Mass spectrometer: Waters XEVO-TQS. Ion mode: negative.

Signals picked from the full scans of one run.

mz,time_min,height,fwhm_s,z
505.440,8.67,2.6e7,6,-
504.928,8.67,2.5e7,8,-
340.446,8.67,1.6e7,49,-
396.214,8.67,1.5e7,49,-
396.086,8.67,1.4e7,51,-
396.278,8.67,1.2e7,53,-
298.058,8.67,1.2e7,51,-
325.975,8.70,3.4e7,45,-
409.979,8.70,1.6e7,49,-
326.807,8.70,1.3e7,45,-
325.527,8.73,1.1e8,47,-
168.838,8.73,5.1e7,73,-
338.589,8.73,2.2e7,47,-
247.345,8.73,1.6e7,73,-
326.679,8.73,1.5e7,51,-
169.415,8.73,1.5e7,65,-
410.427,8.73,1.3e7,49,-
339.101,8.77,9.2e7,47,-
311.697,8.77,3.3e7,47,-
248.049,8.77,2.0e7,71,-
410.235,8.77,1.8e7,49,-
326.103,8.80,3.8e7,47,-
312.081,8.80,3.0e7,45,-
168.454,8.80,2.6e7,67,-
312.337,8.80,2.6e7,49,-
312.401,8.80,2.4e7,49,-
247.601,8.80,2.2e7,73,-
409.723,8.80,1.5e7,53,-
312.913,8.80,1.2e7,53,-
313.233,8.80,1.2e7,49,-
168.966,8.84,5.5e7,69,-
168.710,8.84,4.9e7,69,-
169.030,8.84,4.9e7,69,-
169.222,8.84,4.4e7,69,-
312.145,8.84,3.0e7,45,-
311.889,8.84,2.6e7,47,-
247.537,8.84,2.0e7,75,-
396.022,8.84,1.5e7,49,-
410.363,8.84,1.4e7,53,-
311.248,8.87,1.3e8,47,-
311.056,8.87,1.3e8,49,-
169.158,8.87,4.8e7,71,-
340.382,8.87,2.1e7,47,-
396.150,8.87,1.5e7,53,-
249.842,8.87,1.3e7,65,-
395.893,8.87,1.3e7,51,-
395.829,8.87,1.3e7,53,-
396.342,8.87,1.3e7,53,-
136.115,8.87,1.2e7,47,-
396.406,8.87,1.2e7,49,-
645.263,8.87,1.2e7,43,-
340.638,8.87,1.2e7,47,-
324.823,8.90,1.3e8,49,-
339.293,8.90,8.9e7,49,-
311.568,8.90,6.2e7,47,-
339.613,8.90,4.1e7,47,-
169.287,8.90,3.5e7,65,-
61.827,8.90,3.3e7,47,-
325.911,8.90,3.0e7,47,-
311.761,8.90,2.9e7,45,-
311.953,8.90,2.7e7,47,-
340.189,8.90,2.0e7,47,-
409.915,8.90,1.7e7,53,-
410.299,8.90,1.7e7,49,-
395.958,8.90,1.5e7,49,-
409.851,8.90,1.4e7,51,-
135.859,8.90,1.3e7,47,-
147.065,8.90,1.3e7,61,-
340.574,8.90,1.3e7,49,-
313.169,8.90,1.3e7,49,-
297.994,8.90,1.2e7,45,-
325.271,8.94,1.3e8,51,-
325.143,8.94,1.3e8,51,-
325.207,8.94,1.3e8,51,-
325.399,8.94,1.3e8,47,-
325.463,8.94,1.3e8,47,-
339.229,8.94,9.0e7,47,-
325.591,8.94,7.6e7,47,-
339.485,8.94,6.7e7,47,-
297.034,8.94,5.2e7,45,-
338.717,8.94,5.2e7,47,-
169.094,8.94,4.9e7,67,-
297.098,8.94,4.7e7,49,-
325.719,8.94,3.9e7,47,-
62.019,8.94,3.8e7,45,-
296.713,8.94,3.8e7,47,-
61.891,8.94,3.7e7,45,-
325.847,8.94,3.5e7,47,-
326.359,8.94,3.3e7,49,-
325.783,8.94,3.3e7,45,-
296.649,8.94,3.2e7,45,-
312.017,8.94,3.0e7,45,-
339.677,8.94,2.9e7,49,-
312.209,8.94,2.9e7,45,-
312.465,8.94,2.7e7,45,-
61.571,8.94,2.4e7,47,-
62.275,8.94,2.2e7,47,-
340.126,8.94,2.2e7,47,-
339.869,8.94,2.1e7,47,-
296.585,8.94,2.1e7,45,-
247.473,8.94,2.0e7,59,-
691.421,8.94,2.0e7,41,-
410.043,8.94,1.9e7,51,-
312.529,8.94,1.8e7,49,-
691.229,8.94,1.8e7,47,-
410.171,8.94,1.7e7,51,-
410.107,8.94,1.6e7,51,-
409.787,8.94,1.4e7,55,-
327.256,8.94,1.4e7,45,-
327.064,8.94,1.4e7,47,-
327.320,8.94,1.3e7,47,-
248.177,8.94,1.3e7,65,-
135.795,8.94,1.3e7,47,-
249.394,8.94,1.3e7,71,-
326.871,8.94,1.2e7,45,-
313.297,8.94,1.2e7,45,-
325.335,8.97,1.3e8,51,-
311.120,8.97,1.3e8,47,-
310.992,8.97,1.3e8,49,-
338.973,8.97,8.4e7,47,-
339.421,8.97,7.9e7,47,-
338.909,8.97,7.8e7,47,-
339.549,8.97,5.6e7,47,-
168.902,8.97,5.1e7,71,-
168.646,8.97,4.4e7,67,-
311.632,8.97,4.3e7,47,-
168.582,8.97,4.0e7,67,-
296.777,8.97,4.0e7,47,-
168.518,8.97,3.6e7,69,-
311.825,8.97,2.8e7,45,-
61.635,8.97,2.6e7,47,-
339.741,8.97,2.3e7,45,-
247.985,8.97,2.2e7,73,-
340.318,8.97,2.0e7,47,-
339.933,8.97,2.0e7,51,-
691.357,8.97,1.8e7,43,-
326.936,8.97,1.5e7,47,-
645.391,8.97,1.4e7,49,-
297.674,8.97,1.3e7,45,-
249.714,8.97,1.3e7,75,-
312.593,8.97,1.2e7,49,-
312.657,8.97,1.2e7,47,-
324.951,9.01,1.3e8,51,-
324.887,9.01,1.3e8,49,-
310.928,9.01,1.3e8,47,-
311.312,9.01,1.3e8,47,-
311.376,9.01,1.3e8,47,-
339.165,9.01,9.2e7,47,-
338.845,9.01,6.7e7,49,-
296.970,9.01,5.2e7,47,-
297.290,9.01,5.2e7,49,-
296.906,9.01,5.0e7,45,-
296.841,9.01,4.8e7,47,-
326.167,9.01,4.0e7,45,-
326.039,9.01,3.6e7,47,-
326.423,9.01,3.1e7,47,-
247.921,9.01,2.5e7,65,-
326.551,9.01,2.2e7,45,-
340.254,9.01,2.1e7,45,-
339.997,9.01,2.1e7,47,-
327.384,9.01,1.6e7,45,-
691.101,9.01,1.5e7,45,-
327.128,9.01,1.5e7,49,-
249.906,9.01,1.5e7,65,-
136.051,9.01,1.4e7,47,-
146.745,9.01,1.4e7,63,-
146.809,9.01,1.4e7,63,-
146.937,9.01,1.2e7,63,-
645.455,9.01,1.2e7,45,-
313.105,9.01,1.2e7,47,-
146.873,9.01,1.2e7,61,-
313.041,9.01,1.2e7,51,-
311.184,9.04,1.3e8,47,-
310.864,9.04,1.2e8,47,-
324.759,9.04,1.2e8,47,-
311.440,9.04,1.2e8,47,-
310.800,9.04,1.2e8,47,-
310.736,9.04,1.0e8,47,-
324.695,9.04,9.9e7,47,-
311.504,9.04,9.4e7,49,-
310.672,9.04,9.1e7,45,-
339.037,9.04,8.4e7,47,-
339.357,9.04,7.9e7,47,-
324.630,9.04,7.5e7,47,-
338.781,9.04,6.1e7,47,-
310.608,9.04,5.7e7,47,-
297.162,9.04,5.5e7,45,-
297.226,9.04,5.1e7,47,-
297.418,9.04,4.5e7,45,-
297.354,9.04,4.4e7,45,-
338.653,9.04,3.7e7,47,-
62.083,9.04,3.5e7,45,-
297.482,9.04,3.4e7,45,-
62.211,9.04,3.0e7,47,-
247.793,9.04,2.7e7,59,-
247.665,9.04,2.5e7,65,-
169.351,9.04,2.1e7,69,-
326.615,9.04,1.9e7,47,-
310.544,9.04,1.8e7,49,-
327.000,9.04,1.6e7,43,-
135.987,9.04,1.6e7,45,-
340.510,9.04,1.6e7,45,-
327.192,9.04,1.5e7,45,-
249.586,9.04,1.4e7,61,-
135.731,9.04,1.3e7,45,-
249.778,9.04,1.2e7,71,-
136.179,9.04,1.2e7,47,-
249.650,9.04,1.2e7,73,-
312.977,9.04,1.2e7,53,-
325.015,9.07,1.3e8,51,-
325.079,9.07,1.3e8,51,-
168.774,9.07,5.2e7,75,-
325.655,9.07,5.2e7,47,-
61.955,9.07,4.0e7,47,-
62.147,9.07,3.9e7,45,-
326.231,9.07,3.8e7,47,-
326.295,9.07,3.6e7,47,-
61.763,9.07,3.3e7,45,-
324.566,9.07,3.1e7,49,-
61.699,9.07,3.0e7,49,-
312.273,9.07,2.9e7,45,-
326.487,9.07,2.7e7,49,-
247.857,9.07,2.6e7,61,-
340.061,9.07,2.4e7,47,-
247.729,9.07,2.3e7,63,-
297.546,9.07,2.2e7,47,-
339.805,9.07,2.2e7,47,-
248.113,9.07,2.1e7,61,-
61.507,9.07,1.7e7,47,-
297.610,9.07,1.7e7,47,-
691.037,9.07,1.4e7,43,-
691.741,9.11,1.5e7,41,-
327.448,9.11,1.3e7,45,-
313.361,9.11,1.3e7,43,-
326.743,9.11,1.3e7,47,-
699.167,9.14,4.0e7,14,-
699.551,9.14,3.7e7,14,-
699.295,9.14,3.6e7,14,-
699.359,9.14,3.6e7,14,-
699.423,9.14,3.5e7,14,-
699.487,9.14,3.4e7,14,-
699.231,9.14,3.2e7,14,-
699.615,9.14,3.2e7,14,-
699.103,9.14,3.0e7,14,-
699.679,9.14,2.7e7,14,-
699.743,9.14,2.7e7,14,-
699.039,9.14,2.6e7,14,-
700.127,9.14,2.6e7,14,-
698.975,9.14,2.4e7,14,-
699.871,9.14,2.3e7,14,-
700.063,9.14,2.3e7,12,-
700.319,9.14,2.2e7,14,-
700.512,9.14,2.1e7,14,-
700.384,9.14,2.1e7,12,-
699.935,9.14,2.1e7,14,-
699.807,9.14,2.0e7,14,-
700.191,9.14,2.0e7,18,-
700.448,9.14,1.9e7,14,-
699.999,9.14,1.8e7,18,-
700.255,9.14,1.8e7,12,-
698.911,9.14,1.7e7,14,-
700.576,9.14,1.6e7,12,-
698.847,9.14,1.4e7,16,-
691.997,9.14,1.3e7,33,-
700.640,9.14,1.3e7,12,-
700.704,9.14,1.3e7,16,-
700.832,9.14,1.2e7,8,-
691.165,9.18,2.1e7,37,-
691.485,9.18,2.1e7,43,-
691.549,9.18,2.0e7,37,-
691.613,9.18,1.9e7,43,-
691.293,9.18,1.7e7,45,-
691.677,9.18,1.6e7,43,-
692.317,9.18,1.2e7,35,-
692.125,9.18,1.2e7,39,-
690.973,9.18,1.2e7,49,-
692.253,9.18,1.2e7,43,-
691.933,9.18,1.2e7,45,-
316.947,9.24,3.1e7,6,-
316.819,9.24,3.1e7,12,-
316.755,9.24,3.0e7,12,-
316.627,9.24,2.9e7,12,-
316.691,9.24,2.8e7,10,-
316.563,9.24,2.2e7,12,-
249.330,9.24,1.3e7,65,-
134.706,9.31,2.9e7,12,-
134.834,9.31,2.8e7,12,-
132.849,9.31,2.7e7,10,-
132.913,9.31,2.7e7,10,-
134.770,9.31,2.7e7,12,-
133.041,9.31,2.6e7,12,-
135.026,9.31,2.6e7,12,-
135.090,9.31,2.5e7,12,-
134.962,9.31,2.5e7,12,-
134.642,9.31,2.5e7,14,-
132.977,9.31,2.4e7,12,-
132.721,9.31,2.4e7,12,-
134.514,9.31,2.3e7,10,-
132.785,9.31,2.3e7,10,-
132.657,9.31,2.2e7,12,-
133.105,9.31,2.2e7,10,-
132.593,9.31,2.0e7,12,-
132.529,9.31,1.9e7,10,-
132.465,9.31,1.9e7,12,-
135.154,9.31,1.9e7,12,-
133.169,9.31,1.7e7,12,-
132.401,9.31,1.4e7,12,-
134.386,9.31,1.4e7,12,-
136.755,9.31,1.3e7,12,-
135.218,9.31,1.2e7,12,-
134.898,9.35,2.5e7,12,-
134.578,9.35,2.1e7,12,-
134.450,9.35,1.9e7,10,-
232.681,9.35,1.9e7,12,-
232.809,9.35,1.7e7,10,-
232.938,9.35,1.7e7,16,-
146.873,9.35,1.6e7,10,-
232.425,9.35,1.4e7,12,-
234.731,9.35,1.4e7,16,-
234.602,9.35,1.2e7,10,-
232.361,9.35,1.2e7,10,-
234.923,9.35,1.2e7,10,-
190.739,9.38,1.8e7,8,-
174.794,9.38,1.7e7,8,-
190.547,9.38,1.7e7,8,-
190.803,9.38,1.7e7,8,-
190.931,9.38,1.6e7,8,-
174.858,9.38,1.6e7,8,-
174.538,9.38,1.6e7,8,-
191.123,9.38,1.5e7,8,-
190.995,9.38,1.5e7,8,-
190.675,9.38,1.5e7,8,-
190.611,9.38,1.4e7,8,-
174.602,9.38,1.4e7,8,-
191.059,9.38,1.3e7,8,-
190.867,9.38,1.3e7,8,-
175.178,9.38,1.3e7,8,-
190.419,9.38,1.3e7,8,-
191.187,9.38,1.2e7,8,-
174.474,9.38,1.2e7,8,-
235.051,9.38,1.2e7,10,-
174.986,9.41,2.1e7,8,-
175.050,9.41,1.9e7,10,-
232.745,9.41,1.9e7,10,-
174.922,9.41,1.8e7,8,-
174.666,9.41,1.8e7,10,-
175.114,9.41,1.6e7,8,-
174.730,9.41,1.6e7,8,-
232.553,9.41,1.6e7,10,-
233.002,9.41,1.6e7,12,-
232.617,9.41,1.5e7,10,-
175.242,9.41,1.5e7,10,-
234.859,9.41,1.4e7,12,-
233.066,9.41,1.4e7,12,-
234.987,9.41,1.4e7,10,-
232.874,9.41,1.3e7,10,-
233.130,9.45,1.3e7,10,-
230.824,9.45,1.2e7,10,-
